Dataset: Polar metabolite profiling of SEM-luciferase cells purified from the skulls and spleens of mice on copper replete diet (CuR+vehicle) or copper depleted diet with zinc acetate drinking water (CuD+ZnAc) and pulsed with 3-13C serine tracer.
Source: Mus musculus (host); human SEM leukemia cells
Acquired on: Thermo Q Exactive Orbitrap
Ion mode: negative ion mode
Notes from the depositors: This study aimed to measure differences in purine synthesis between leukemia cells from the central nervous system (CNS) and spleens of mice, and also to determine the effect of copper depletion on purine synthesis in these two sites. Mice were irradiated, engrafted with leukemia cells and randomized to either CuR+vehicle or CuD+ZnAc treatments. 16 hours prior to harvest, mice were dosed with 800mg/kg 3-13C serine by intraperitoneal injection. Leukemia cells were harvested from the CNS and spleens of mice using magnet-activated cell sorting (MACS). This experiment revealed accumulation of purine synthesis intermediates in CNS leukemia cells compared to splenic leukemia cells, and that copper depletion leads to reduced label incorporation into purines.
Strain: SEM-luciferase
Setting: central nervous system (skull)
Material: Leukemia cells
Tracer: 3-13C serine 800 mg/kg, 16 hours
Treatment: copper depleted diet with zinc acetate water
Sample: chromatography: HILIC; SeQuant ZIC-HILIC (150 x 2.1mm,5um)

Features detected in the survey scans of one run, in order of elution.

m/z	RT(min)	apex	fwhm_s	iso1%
167.018	6.96	4.7e5	7	-
342.981	6.96	4.5e5	25	-
435.079	6.96	2.9e5	6	-
192.040	6.96	2.6e5	12	-
131.024	6.96	2.6e5	12	-
129.092	6.96	2.1e5	16	-
310.067	6.98	1.6e6	22	-
163.018	6.98	9.0e5	17	-
244.028	6.98	7.3e5	28	-
199.991	6.98	7.0e5	72	-
356.056	6.98	6.4e5	23	-
315.034	6.98	5.2e5	27	-
105.008	6.98	4.5e5	15	-
350.043	6.98	3.6e5	22	-
112.004	6.98	2.9e5	7	-
101.005	6.98	2.7e5	12	-
308.990	6.98	2.6e5	16	-
271.068	6.98	2.6e5	15	-
293.050	7.00	1.2e6	20	-
135.073	7.00	5.3e5	22	-
341.976	7.00	4.5e5	27	-
115.077	7.00	3.6e5	73	-
458.904	7.00	2.8e5	7	-
467.086	7.00	2.5e5	16	-
103.000	7.00	2.1e5	8	-
88.041	7.02	2.4e6	29	-
135.025	7.02	1.7e6	16	-
146.018	7.02	7.2e5	15	-
391.070	7.02	4.6e5	23	-
395.046	7.02	4.6e5	17	-
354.069	7.02	3.2e5	16	-
126.986	7.02	2.8e5	15	-
135.020	7.02	2.5e5	16	-
136.994	7.02	2.4e5	13	-
135.037	7.04	6.8e5	25	-
115.040	7.04	3.2e5	14	-
260.050	7.04	2.2e5	6	-
101.036	7.04	2.0e5	10	-
334.059	7.06	7.0e5	18	-
366.998	7.06	6.9e5	16	-
